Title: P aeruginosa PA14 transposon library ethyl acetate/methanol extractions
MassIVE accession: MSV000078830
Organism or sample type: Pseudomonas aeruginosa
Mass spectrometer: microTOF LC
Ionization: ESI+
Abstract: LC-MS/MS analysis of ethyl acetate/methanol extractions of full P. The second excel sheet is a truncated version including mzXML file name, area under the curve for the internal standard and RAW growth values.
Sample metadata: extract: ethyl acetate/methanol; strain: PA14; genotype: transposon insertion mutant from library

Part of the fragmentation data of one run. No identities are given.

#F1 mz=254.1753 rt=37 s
Peak mass/charge Abund
1 82.0559 5
2 98.0626 5
3 111.0652 4
4 112.0953 6
5 125.0624 5
6 152.0782 5
7 154.0654 5
8 167.1181 35
9 168.1221 5
10 194.1312 7
11 195.1152 100
12 196.1154 13
13 198.0943 6
14 210.0943 4
15 220.1054 5
16 234.1377 5

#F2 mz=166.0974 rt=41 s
Peak mass/charge Abund
1 77.0396 9
2 78.0440 1
3 79.0534 10
4 91.0551 25
5 92.0525 2
6 93.0722 8
7 94.0710 2
8 95.0506 17
9 96.0529 3
10 102.0487 2
11 103.0557 100
12 104.0600 7
13 105.0453 24
14 106.0526 4
15 118.0699 4
16 119.0739 3
17 120.0839 57
18 121.0880 7
19 122.0937 1
20 131.0631 1
21 144.0851 1

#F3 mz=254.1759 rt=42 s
Peak mass/charge Abund
1 99.0561 6
2 122.1008 7
3 125.0696 5
4 154.0813 4
5 167.1178 35
6 177.0474 6
7 178.1346 7
8 185.0832 4
9 192.0234 3
10 194.1274 9
11 195.1116 100
12 195.8381 2
13 196.1124 13
14 235.1194 7

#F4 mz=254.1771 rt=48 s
Peak mass/charge Abund
1 70.0696 7
2 98.0625 3
3 110.0331 3
4 122.1006 9
5 125.0728 22
6 150.0959 4
7 154.0734 4
8 167.1169 25
9 168.1263 7
10 177.1065 4
11 185.1089 4
12 193.0961 2
13 194.1398 5
14 195.1143 100
15 196.1142 14
16 216.1514 5
17 237.1363 3

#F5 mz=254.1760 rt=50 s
Peak mass/charge Abund
1 70.0668 5
2 98.0547 5
3 112.0681 5
4 122.1005 3
5 123.1026 3
6 125.0703 25
7 152.1094 4
8 154.0730 5
9 167.1204 13
10 168.1218 4
11 173.1673 4
12 185.1088 4
13 194.1266 4
14 195.1130 100
15 196.1134 19
16 197.1138 5
17 209.1342 5
18 234.9572 4
19 238.1333 3

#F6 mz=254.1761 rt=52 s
Peak mass/charge Abund
1 98.0611 30
2 122.1007 4
3 123.1029 6
4 125.0759 27
5 127.0805 4
6 150.1039 4
7 166.1281 7
8 167.1185 41
9 168.1056 6
10 173.1676 6
11 193.1024 6
12 194.1301 6
13 195.1161 100
14 196.1168 18
15 198.9294 6

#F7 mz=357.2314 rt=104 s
Peak mass/charge Abund
1 70.0700 9
2 98.0630 5
3 116.0782 5
4 129.0939 5
5 130.0480 8
6 147.0774 21
7 172.0128 4
8 174.0670 4
9 181.1080 5
10 183.1467 8
11 184.1573 4
12 185.1707 8
13 188.1226 6
14 198.1220 6
15 211.1312 4
16 213.0992 4
17 217.0907 5
18 227.1044 11
19 229.1584 11
20 241.0848 5
21 244.1314 100
22 245.1311 4
23 254.0916 6
24 256.1685 4
25 268.9641 4
26 282.9071 4
27 293.0089 4
28 312.1880 5

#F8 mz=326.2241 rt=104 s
Peak mass/charge Abund
1 70.0700 6
2 84.0836 6
3 98.0595 11
4 116.0704 22
5 143.0444 5
6 157.0711 6
7 167.0831 7
8 172.0462 8
9 176.0234 5
10 178.0333 8
11 183.1496 9
12 196.1175 6
13 213.1237 100
14 214.1288 24
15 226.0274 7
16 236.1325 5
17 252.9752 8
18 253.1374 6
19 276.1086 5
20 312.0416 8
21 322.0513 6

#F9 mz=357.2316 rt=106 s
Peak mass/charge Abund
1 70.0661 10
2 86.0975 6
3 98.0629 4
4 102.0602 3
5 129.0717 2
6 130.0554 15
7 131.0534 2
8 137.0405 3
9 147.0772 46
10 148.0787 3
11 154.0658 3
12 158.0469 2
13 179.0838 3
14 180.1056 2
15 183.1552 7
16 184.1137 3
17 185.0576 2
18 185.1707 3
19 188.0786 2
20 207.0113 2
21 209.0955 2
22 227.1038 5
23 228.1005 4
24 244.1320 100
25 245.1351 9
26 314.1953 2
27 316.1076 2
28 339.2021 2

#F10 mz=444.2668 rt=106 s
Peak mass/charge Abund
1 70.0667 13
2 102.0537 9
3 112.0754 8
4 140.0726 49
5 147.0811 26
6 155.0847 11
7 157.1028 11
8 166.0464 9
9 184.1115 54
10 185.0935 36
11 186.0909 16
12 186.1691 8
13 187.1028 8
14 188.0726 9
15 199.1098 10
16 202.1182 21
17 213.0939 34
18 215.1422 100
19 216.1450 12
20 217.1186 11
21 227.0919 17
22 230.1152 69
23 231.1165 19
24 244.1303 25
25 245.1318 15
26 331.0113 9
27 331.1621 9
28 441.1528 8

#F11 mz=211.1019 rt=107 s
Peak mass/charge Abund
1 81.0488 6
2 82.0561 7
3 91.0543 10
4 95.0615 11
5 102.9701 7
6 110.0736 21
7 138.1246 7
8 154.0856 7
9 156.0819 11
10 162.0998 8
11 168.0680 100
12 169.0755 6
13 174.9845 7
14 181.0649 9
15 182.0824 10
16 183.0915 47
17 184.0931 7
18 196.0638 76
19 197.0693 9
20 207.1214 9

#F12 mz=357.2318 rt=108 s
Peak mass/charge Abund
1 70.0645 10
2 84.0425 7
3 98.0629 4
4 130.0523 19
5 132.0796 5
6 134.0774 5
7 147.0782 36
8 148.0682 3
9 180.1159 4
10 183.1535 15
11 188.0698 4
12 189.0764 4
13 195.1009 4
14 206.0587 5
15 209.1078 4
16 211.1864 4
17 223.1043 4
18 226.1133 4
19 227.1098 18
20 230.1718 4
21 244.1313 100
22 245.1377 17
23 248.1421 3
24 250.1442 4
25 272.1718 5
26 310.0963 5
27 319.9723 4
28 331.1969 4

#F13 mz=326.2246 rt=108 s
Peak mass/charge Abund
1 70.0687 15
2 84.0834 4
3 86.1000 4
4 98.0582 11
5 116.0756 4
6 120.0462 4
7 136.0797 7
8 139.9734 4
9 146.0326 4
10 147.1129 4
11 148.0188 4
12 167.0828 3
13 167.1570 5
14 172.0585 5
15 177.0563 4
16 181.1163 4
17 186.0735 4
18 190.0390 4
19 196.1171 3
20 211.1401 7
21 213.1259 100
22 214.1274 8
23 236.1125 3
24 237.0242 4
25 238.1049 4
26 263.1107 4
27 282.0818 4
28 310.1412 5

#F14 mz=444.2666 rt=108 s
Peak mass/charge Abund
1 68.0519 8
2 86.1000 14
3 116.0712 7
4 130.0511 12
5 140.0719 26
6 157.0925 11
7 167.0828 18
8 171.1276 8
9 182.0869 8
10 184.1126 22
11 185.0944 21
12 186.0996 12
13 188.0715 11
14 199.1080 8
15 202.1205 14
16 207.1214 15
17 212.1044 10
18 213.0879 19
19 215.1403 94
20 216.1496 11
21 227.0999 8
22 230.1154 100
23 231.1165 7
24 234.1090 12
25 243.1374 8
26 244.1304 38
27 255.1285 8
28 402.1090 9

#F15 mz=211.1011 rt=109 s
Peak mass/charge Abund
1 81.0431 4
2 83.0638 11
3 84.0834 6
4 84.9624 4
5 110.0747 5
6 130.0438 4
7 147.0665 7
8 156.0739 4
9 162.0950 5
10 167.0581 14
11 168.0714 100
12 169.0693 9
13 170.1202 3
14 177.0759 5
15 179.0756 5
16 183.0944 68
17 191.0799 8
18 193.0852 5
19 196.0625 47
20 197.0742 22
21 198.0655 3

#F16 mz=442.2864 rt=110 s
Peak mass/charge Abund
1 72.0849 5
2 99.0057 4
3 116.0713 8
4 130.0513 4
5 133.0632 4
6 140.0730 7
7 147.0767 10
8 167.0763 8
9 184.1053 7
10 185.1709 11
11 187.1098 4
12 198.1309 6
13 202.1189 7
14 209.0953 4
15 212.1047 12
16 213.0909 27
17 214.1238 4
18 215.1361 4
19 217.1282 4
20 229.1620 5
21 230.1162 100
22 231.1182 12
23 244.1333 38
24 245.1195 4
25 257.0976 5
26 326.1937 4
27 346.1165 4
28 364.0956 4

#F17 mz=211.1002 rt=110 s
Peak mass/charge Abund
1 84.9625 4
2 110.0754 14
3 117.0554 4
4 130.0513 4
5 135.0705 6
6 143.0596 4
7 162.1033 10
8 167.0619 13
9 168.0698 100
10 169.0727 20
11 170.0705 5
12 181.0766 16
13 182.0835 8
14 183.0953 63
15 194.0876 5
16 196.0670 79
17 197.0686 17
18 198.0860 5

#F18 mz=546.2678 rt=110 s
Peak mass/charge Abund
1 70.0670 7
2 147.0822 6
3 148.0658 17
4 157.0974 26
5 158.0711 6
6 169.0990 7
7 176.1333 7
8 185.0939 57
9 186.0962 11
10 187.1082 45
11 195.0762 6
12 203.1052 9
13 209.0801 7
14 215.1352 16
15 217.0813 8
16 229.1138 8
17 230.1199 16
18 231.0958 7
19 232.1143 9
20 235.0953 71
21 254.1220 8
22 287.1468 7
23 314.1339 11
24 316.1920 8
25 331.1708 6
26 332.1482 100
27 333.1433 21
28 334.1587 10

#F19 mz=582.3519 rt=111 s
Peak mass/charge Abund
1 70.0700 9
2 84.0426 12
3 129.1030 69
4 130.1094 11
5 145.0639 9
6 147.0641 8
7 167.0800 8
8 180.0801 10
9 182.1446 10
10 195.0851 17
11 212.1047 12
12 215.1430 100
13 216.1461 12
14 222.1241 8
15 226.1173 8
16 240.1297 27
17 241.1103 8
18 290.1247 8
19 294.1046 7
20 304.1431 8
21 325.2274 9
22 343.2352 10
23 348.1234 9
24 350.1804 16
25 351.1716 15
26 456.4926 9
27 465.2361 21
28 565.2878 8

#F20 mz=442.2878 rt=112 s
Peak mass/charge Abund
1 70.0669 5
2 72.0835 3
3 86.0983 16
4 87.0549 2
5 87.1084 2
6 96.0849 1
7 130.0512 4
8 133.0600 6
9 141.1524 2
10 146.0712 2
11 147.0792 9
12 147.9337 2
13 169.1369 3
14 173.1324 3
15 185.1656 12
16 186.1682 2
17 188.0700 2
18 212.1086 3
19 213.0884 27
20 214.0865 3
21 227.1004 2
22 229.1550 3
23 230.1151 100
24 231.1178 14
25 233.0701 2
26 244.1322 16
27 289.0724 2
28 420.1239 2

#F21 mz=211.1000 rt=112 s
Peak mass/charge Abund
1 117.0553 2
2 129.0718 2
3 136.0501 1
4 142.0526 2
5 150.0654 1
6 155.1517 2
7 162.1032 2
8 166.0588 2
9 167.0625 3
10 168.0702 100
11 169.0730 21
12 170.0720 2
13 181.0772 4
14 182.0876 6
15 183.0939 32
16 184.0973 8
17 185.9867 1
18 189.0678 2
19 192.0682 3
20 194.0786 2
21 196.0658 49
22 197.0724 9
23 198.0680 1
24 201.0574 2
25 209.0524 2

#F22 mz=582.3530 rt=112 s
Peak mass/charge Abund
1 84.0763 8
2 129.1040 63
3 169.1408 5
4 180.0812 6
5 181.0822 7
6 195.1044 5
7 215.1421 100
8 216.1471 9
9 222.1263 8
10 223.0797 13
11 225.1305 6
12 226.1454 7
13 240.1328 49
14 250.1142 6
15 254.1504 9
16 257.1642 8
17 301.1602 5
18 309.0984 5
19 316.1306 5
20 325.2273 11
21 326.2259 9
22 343.2311 24
23 350.1837 5
24 351.1710 15
25 352.1748 10
26 368.1987 9
27 437.2507 6
28 465.2439 24

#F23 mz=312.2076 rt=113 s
Peak mass/charge Abund
1 68.0573 5
2 70.0668 7
3 72.0849 5
4 84.0484 5
5 98.0629 5
6 100.0739 5
7 110.0737 6
8 116.0746 7
9 120.0882 5
10 126.0556 4
11 142.1234 6
12 156.1139 4
13 166.0876 8
14 167.0830 7
15 169.1326 13
16 175.1112 7
17 197.0736 5
18 197.1362 4
19 213.1239 100
20 214.1275 14
21 216.1618 5
22 228.1692 5
23 231.1248 5
24 232.1628 5
25 239.1389 5
26 256.1173 5
27 267.1064 5
28 279.1032 5

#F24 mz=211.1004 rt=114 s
Peak mass/charge Abund
1 118.0572 1
2 141.0572 2
3 166.0650 2
4 167.0666 2
5 168.0704 100
6 169.0735 18
7 179.0654 2
8 181.0756 3
9 182.0856 6
10 183.0933 42
11 184.0999 6
12 192.0755 1
13 193.0802 1
14 194.0767 2
15 196.0651 51
16 197.0699 7

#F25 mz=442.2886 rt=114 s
Peak mass/charge Abund
1 70.0653 7
2 86.0993 7
3 87.0607 2
4 87.1023 2
5 128.1058 1
6 130.0577 1
7 143.9986 2
8 147.0774 11
9 173.1306 8
10 184.1137 2
11 185.0886 2
12 185.1649 8
13 186.1691 4
14 212.1034 3
15 213.0942 17
16 222.0962 2
17 227.1074 2
18 230.1162 100
19 231.1187 12
20 233.0738 7
21 234.0720 2
22 244.1327 46
23 245.1352 4
24 246.1380 2
25 251.2138 2
26 259.0734 2
27 261.0881 2
28 329.1815 3

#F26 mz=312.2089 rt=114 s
Peak mass/charge Abund
1 70.0641 4
2 72.0821 3
3 98.0439 2
4 114.0913 4
5 116.0729 13
6 130.0947 3
7 136.0722 3
8 149.1064 3
9 156.0898 3
10 168.0729 4
11 169.1405 3
12 173.1009 3
13 179.0464 3
14 195.1454 3
15 197.1298 5
16 210.0636 3
17 211.1030 3
18 213.1255 100
19 214.1246 15
20 217.1498 3
21 223.0947 2
22 230.1372 3
23 235.1243 3
24 259.0734 2
25 267.1240 3
26 282.1245 3
27 286.1535 3

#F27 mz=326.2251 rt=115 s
Peak mass/charge Abund
1 69.0704 5
2 70.0729 18
3 86.0941 9
4 87.0964 5
5 98.1007 5
6 110.0669 10
7 116.0727 17
8 126.0554 4
9 128.0527 5
10 143.1203 9
11 153.0627 4
12 159.0902 6
13 164.0728 4
14 166.0710 14
15 170.1367 6
16 172.0433 4
17 183.1521 14
18 195.1097 6
19 208.1132 5
20 211.1401 5
21 213.1249 100
22 214.1263 15
23 279.1774 6
24 323.1841 5

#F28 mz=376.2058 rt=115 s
Peak mass/charge Abund
1 84.0483 10
2 86.0941 15
3 125.0694 43
4 130.0874 10
5 136.0978 13
6 137.1076 10
7 143.1203 10
8 152.0707 11
9 154.0861 12
10 181.0961 39
11 182.0646 10
12 183.0794 19
13 193.1258 20
14 205.0990 12
15 209.1054 14
16 217.0995 15
17 218.0820 10
18 229.1565 79
19 231.1633 10
20 233.1250 22
21 239.1413 100
22 250.1844 10
23 266.1558 13
24 294.1796 17
25 295.1756 16
26 312.1922 83
27 313.1846 14
28 358.1961 11

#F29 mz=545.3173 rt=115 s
Peak mass/charge Abund
1 119.0844 17
2 153.1100 10
3 171.1133 8
4 178.0499 6
5 195.0830 7
6 196.0724 5
7 199.1081 22
8 203.1032 7
9 212.1044 7
10 215.1392 100
11 216.1436 10
12 229.1520 5
13 230.1144 80
14 231.1051 8
15 240.0858 6
16 250.1239 6
17 269.1517 5
18 270.1209 5
19 272.1612 6
20 276.1505 6
21 278.1028 5
22 287.1408 6
23 298.1731 7
24 316.1854 28
25 317.1997 11
26 331.1591 23
27 391.2047 6
28 429.1862 7

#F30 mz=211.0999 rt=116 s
Peak mass/charge Abund
1 70.0646 5
2 79.0530 4
3 96.0473 4
4 118.0573 4
5 139.1302 4
6 140.0521 4
7 141.0539 3
8 142.0625 3
9 151.0742 6
10 153.1416 5
11 154.0738 3
12 156.0819 4
13 157.0629 5
14 167.0701 4
15 168.0697 100
16 169.0754 14
17 178.0585 4
18 181.0775 4
19 182.0843 14
20 183.0941 71
21 184.0945 14
22 192.0681 3
23 196.0661 88
24 197.0701 13
25 198.1038 3

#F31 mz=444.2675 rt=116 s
Peak mass/charge Abund
1 86.1000 14
2 96.0473 3
3 116.0754 3
4 128.1032 3
5 130.0496 11
6 132.1017 3
7 133.0631 6
8 147.0781 17
9 148.0834 4
10 152.0394 3
11 169.1327 4
12 173.1314 15
13 185.0317 3
14 185.1010 3
15 185.1649 10
16 197.1312 6
17 203.1101 3
18 213.0960 9
19 227.1085 13
20 228.1062 5
21 230.1180 34
22 231.1129 14
23 233.0765 3
24 244.1310 100
25 245.1350 6
26 246.1220 3
27 330.1307 3
28 352.1064 2

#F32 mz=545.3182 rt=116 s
Peak mass/charge Abund
1 86.0941 8
2 119.0833 12
3 141.0690 4
4 147.0743 4
5 157.0948 4
6 169.0661 4
7 169.1324 5
8 173.0927 4
9 189.0852 4
10 195.0779 21
11 199.1075 8
12 200.1184 5
13 213.0861 12
14 215.1409 100
15 216.1491 11
16 230.1158 100
17 231.1187 9
18 244.1371 8
19 252.0999 6
20 270.1777 4
21 298.1851 10
22 299.1868 7
23 314.1428 6
24 315.1339 4
25 316.1906 25
26 317.1893 4
27 331.1618 20
28 379.4070 4

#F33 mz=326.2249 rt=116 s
Peak mass/charge Abund
1 70.0692 14
2 86.0973 5
3 97.0180 3
4 113.0356 4
5 114.0339 4
6 116.0740 11
7 118.0850 4
8 134.0649 4
9 138.1246 3
10 146.0249 5
11 149.1376 3
12 159.0421 4
13 166.0629 9
14 168.1639 5
15 171.0609 5
16 180.0457 5
17 182.0870 4
18 183.1538 16
19 189.0764 4
20 190.0242 4
21 211.1452 4
22 213.1255 100
23 214.1236 17
24 215.1363 4
25 224.1146 5
26 240.1353 4
27 308.1577 6
28 311.1299 4

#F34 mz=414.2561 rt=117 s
Peak mass/charge Abund
1 70.0657 7
2 86.1000 11
3 126.1271 4
4 129.1007 4
5 130.0546 13
6 143.1182 4
7 144.0828 4
8 145.1329 4
9 147.0752 42
10 148.0773 4
11 149.0753 3
12 169.1324 3
13 181.0564 3
14 183.1550 6
15 213.1252 25
16 214.1343 8
17 215.0854 3
18 226.0367 3
19 226.1229 4
20 227.1016 31
21 230.9987 3
22 244.1307 100
23 245.1322 13
24 256.0967 4
25 257.0871 3
26 292.1363 3
27 312.1200 4
28 330.1538 3

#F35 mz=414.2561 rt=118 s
Peak mass/charge Abund
1 70.0622 5
2 84.0462 3
3 86.0986 11
4 87.1084 3
5 116.0713 4
6 130.0516 20
7 141.1069 3
8 143.1203 25
9 146.0943 3
10 147.0787 35
11 152.9998 3
12 155.0802 3
13 163.0785 2
14 169.1324 4
15 171.1465 2
16 181.0822 3
17 204.0782 4
18 208.0712 3
19 213.1218 16
20 214.1312 6
21 215.1416 3
22 219.1143 3
23 227.1064 14
24 228.1028 6
25 244.1309 100
26 245.1328 8
27 246.1283 5
28 281.1086 3

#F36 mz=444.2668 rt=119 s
Peak mass/charge Abund
1 86.0970 11
2 116.0781 7
3 130.0512 6
4 132.1017 6
5 147.0788 34
6 173.1299 17
7 185.1011 7
8 185.1692 18
9 187.0661 7
10 195.1038 6
11 197.1363 6
12 198.1218 7
13 201.1206 16
14 209.1076 7
15 213.1229 15
16 214.1362 7
17 227.1063 8
18 230.1152 11
19 231.1013 46
20 244.1305 100
21 245.1248 9
22 251.1374 8
23 267.1064 7
24 294.1881 6
25 297.2132 7
26 323.1271 8
27 329.1333 8
28 357.2080 7

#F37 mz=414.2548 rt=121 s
Peak mass/charge Abund
1 70.0966 4
2 71.0738 3
3 72.0821 3
4 116.0730 7
5 117.0759 3
6 130.0511 3
7 139.0851 2
8 147.0786 12
9 171.1472 10
10 172.1631 3
11 173.1346 3
12 188.0786 3
13 195.0743 3
14 199.1380 5
15 210.0857 3
16 213.1244 100
17 214.1302 14
18 216.1305 3
19 226.1804 3
20 227.1016 5
21 229.1581 4
22 244.1308 34
23 246.1294 6
24 271.0899 2
25 286.1752 2
26 357.2681 3
27 376.1612 2
28 396.2141 2

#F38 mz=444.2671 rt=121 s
Peak mass/charge Abund
1 70.0699 5
2 72.0794 5
3 84.0425 5
4 99.0817 6
5 130.0524 13
6 147.0786 21
7 151.0821 6
8 168.0813 5
9 173.1293 12
10 201.1127 5
11 213.1216 5
12 214.0957 5
13 226.1229 6
14 227.1033 28
15 229.0943 5
16 231.0986 20
17 232.1044 6
18 244.1326 100
19 245.1169 16
20 257.1177 6
21 271.1529 5
22 284.1410 5
23 306.7160 7
24 313.1403 5
25 334.2664 6
26 338.1230 5
27 349.2299 6
28 421.9547 8

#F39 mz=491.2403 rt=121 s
Peak mass/charge Abund
1 98.0566 7
2 120.0841 8
3 130.0511 7
4 154.0546 9
5 156.0819 6
6 171.0796 10
7 176.0401 8
8 182.0457 81
9 183.1522 12
10 195.1122 9
11 199.0812 8
12 213.0989 7
13 217.1323 20
14 218.1435 13
15 227.1051 9
16 229.1554 100
17 230.1595 11
18 231.1537 8
19 244.1303 37
20 245.1265 8
21 246.0501 10
22 251.1433 6
23 261.1243 19
24 263.0716 6
25 312.1925 7
26 341.1854 19
27 342.1817 9
28 409.2133 6

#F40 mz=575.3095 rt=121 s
Peak mass/charge Abund
1 120.0821 23
2 130.0511 8
3 187.1081 25
4 195.1188 9
5 216.1004 10
6 217.1337 52
7 219.1237 8
8 226.1188 21
9 227.1085 8
10 228.1113 8
11 229.1583 9
12 244.1257 12
13 245.1299 44
14 261.1295 9
15 287.1141 17
16 296.1189 10
17 297.1362 8
18 314.1256 13
19 316.2210 9
20 331.0578 9
21 331.1637 31
22 332.1618 14
23 332.6834 8
24 341.1772 14
25 360.1317 13
26 368.1810 9
27 428.2120 100
28 429.2305 22

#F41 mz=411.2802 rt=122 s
Peak mass/charge Abund
1 70.0662 11
2 72.0809 3
3 110.0736 2
4 116.0718 9
5 130.0584 1
6 140.0715 1
7 144.0675 2
8 171.1525 13
9 172.1545 2
10 181.0992 2
11 195.1187 1
12 197.1305 1
13 213.1249 100
14 214.1283 5
15 215.1541 2
16 227.1015 1
17 229.1550 1
18 233.0472 1
19 251.1230 1
20 270.0414 1
21 275.1347 2
22 290.1026 2
23 406.1452 1

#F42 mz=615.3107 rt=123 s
Peak mass/charge Abund
1 84.0811 3
2 129.1052 8
3 138.0871 2
4 150.0621 6
5 181.0985 3
6 182.1041 3
7 205.0928 3
8 209.0922 5
9 222.1226 6
10 223.1067 2
11 227.1094 2
12 240.1370 9
13 241.1304 3
14 247.1127 100
15 248.1138 14
16 249.1106 3
17 286.1414 4
18 323.1769 2
19 324.1706 2
20 351.1647 15
21 352.1747 3
22 368.1584 3
23 369.1779 16
24 370.1771 6
25 376.1513 2
26 377.1885 2
27 420.2444 2
28 466.2348 5

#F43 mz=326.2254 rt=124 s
Peak mass/charge Abund
1 70.0663 11
2 80.0535 4
3 84.0425 4
4 86.0975 6
5 95.0753 4
6 110.0736 4
7 114.0339 4
8 116.0739 27
9 126.0627 3
10 146.0249 3
11 169.1406 4
12 172.0460 7
13 177.0648 4
14 183.1464 14
15 185.0923 4
16 190.0372 4
17 192.0327 4
18 207.1031 4
19 211.1402 6
20 213.1251 100
21 214.1286 19
22 215.1414 9
23 217.1186 5
24 223.1138 4
25 229.1561 4
26 241.1637 4
27 249.1007 4
28 273.1296 4

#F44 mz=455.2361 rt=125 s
Peak mass/charge Abund
1 167.0829 11
2 169.1344 14
3 181.1015 12
4 183.1464 4
5 195.0755 7
6 207.0939 6
7 209.1352 6
8 211.1444 12
9 214.0888 6
10 215.1427 100
11 216.0586 5
12 216.1417 13
13 225.1463 7
14 230.1180 4
15 235.0924 10
16 241.0845 8
17 242.0851 7
18 244.1339 6
19 250.1342 5
20 263.1418 6
21 284.1624 8
22 292.1363 7
23 309.1139 9
24 317.1397 4
25 326.1703 6
26 338.1230 6
27 342.1566 7
28 356.2568 5

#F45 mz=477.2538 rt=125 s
Peak mass/charge Abund
1 74.0625 16
2 113.0695 8
3 140.0715 9
4 150.0611 13
5 151.0628 27
6 157.0993 12
7 167.0829 13
8 168.0649 7
9 171.1057 7
10 214.0563 33
11 215.1423 13
12 216.0493 8
13 229.1540 100
14 230.1506 16
15 233.1349 8
16 237.1197 16
17 245.0810 16
18 249.0869 24
19 255.1388 9
20 257.1484 8
21 261.1294 12
22 264.0731 11
23 281.0696 9
24 378.1279 24
25 386.1909 9
26 414.2262 8
27 426.1416 11
28 443.2035 8

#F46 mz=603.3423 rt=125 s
Peak mass/charge Abund
1 70.0674 6
2 116.0781 5
3 121.0329 6
4 136.0703 5
5 136.8317 5
6 147.0826 8
7 169.1326 14
8 197.1277 19
9 198.1307 5
10 199.1127 4
11 216.1523 5
12 222.1818 6
13 226.1133 5
14 227.1019 14
15 229.1574 6
16 233.1319 5
17 244.1317 100
18 245.0726 8
19 245.1392 16
20 261.1364 6
21 287.1357 6
22 314.1800 5
23 326.1750 5
24 327.6570 5
25 372.1788 5
26 449.2175 5
27 489.2249 5
28 550.1982 5

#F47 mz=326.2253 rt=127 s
Peak mass/charge Abund
1 70.0670 16
2 71.0657 3
3 86.0941 4
4 98.0621 9
5 113.0830 3
6 116.0739 10
7 120.0881 2
8 146.0249 3
9 147.0975 2
10 154.0817 3
11 156.0739 4
12 172.0434 4
13 181.1078 3
14 183.1485 9
15 184.1656 3
16 190.0339 6
17 209.1352 3
18 211.0791 3
19 211.1452 4
20 213.1251 100
21 214.1290 6
22 215.1398 13
23 229.1564 10
24 237.1617 3
25 297.1032 3
26 301.8461 3
27 303.1765 3
28 322.1766 3

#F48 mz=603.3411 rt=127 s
Peak mass/charge Abund
1 126.0555 2
2 130.0511 3
3 136.0777 10
4 137.0704 2
5 147.0753 11
6 169.1311 7
7 197.1294 21
8 200.1274 2
9 213.1175 2
10 215.1430 4
11 227.1044 4
12 229.1204 3
13 233.1314 8
14 243.1473 2
15 244.1319 100
16 245.1281 16
17 246.1281 5
18 261.1207 8
19 305.1329 2
20 360.1964 5
21 361.1942 3
22 390.1885 3
23 407.1952 8
24 408.2054 2
25 448.4117 3
26 457.2387 3
27 489.2332 3
28 504.2350 3

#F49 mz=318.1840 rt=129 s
Peak mass/charge Abund
1 70.0637 6
2 84.0836 20
3 102.0965 16
4 116.0802 6
5 120.0845 13
6 122.0730 6
7 125.0743 16
8 130.0676 37
9 146.0713 8
10 147.1155 10
11 153.1011 30
12 181.1015 9
13 187.1147 6
14 199.1190 7
15 203.1263 10
16 215.1071 6
17 217.1346 14
18 218.1379 6
19 227.1196 28
20 228.1245 7
21 232.0852 6
22 244.1696 42
23 245.1372 8
24 255.1140 11
25 283.1107 8
26 300.1704 100
27 301.1701 14
28 304.6879 7

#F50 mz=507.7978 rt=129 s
Peak mass/charge Abund
1 70.0664 11
2 110.0730 15
3 111.0791 9
4 126.0531 10
5 155.0918 8
6 181.1102 10
7 191.0831 19
8 208.1064 9
9 217.1187 100
10 235.1186 10
11 246.1237 8
12 266.1266 36
13 272.1316 9
14 286.1443 8
15 301.1491 8
16 314.1735 45
17 315.1794 13
18 318.1629 8
19 328.1823 18
20 329.6897 7
21 342.1907 10
22 345.1654 27
23 346.1507 20
24 363.1759 21
25 446.2153 10
26 473.2312 12
27 474.2160 41
28 491.2476 17

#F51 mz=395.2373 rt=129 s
Peak mass/charge Abund
1 70.0657 16
2 84.0426 17
3 84.0835 22
4 98.0630 29
5 110.0734 100
6 138.0684 23
7 155.0926 92
8 176.0825 18
9 181.0944 16
10 191.0832 14
11 197.1273 11
12 199.1064 26
13 207.1308 16
14 217.1177 82
15 221.1122 18
16 225.1369 12
17 234.1283 12
18 235.1272 20
19 246.1183 15
20 248.1128 32
21 249.0984 52
22 252.1613 20
23 266.1285 66
24 267.1288 50
25 276.1728 13
26 324.1477 12
27 339.1951 20
28 363.1842 17
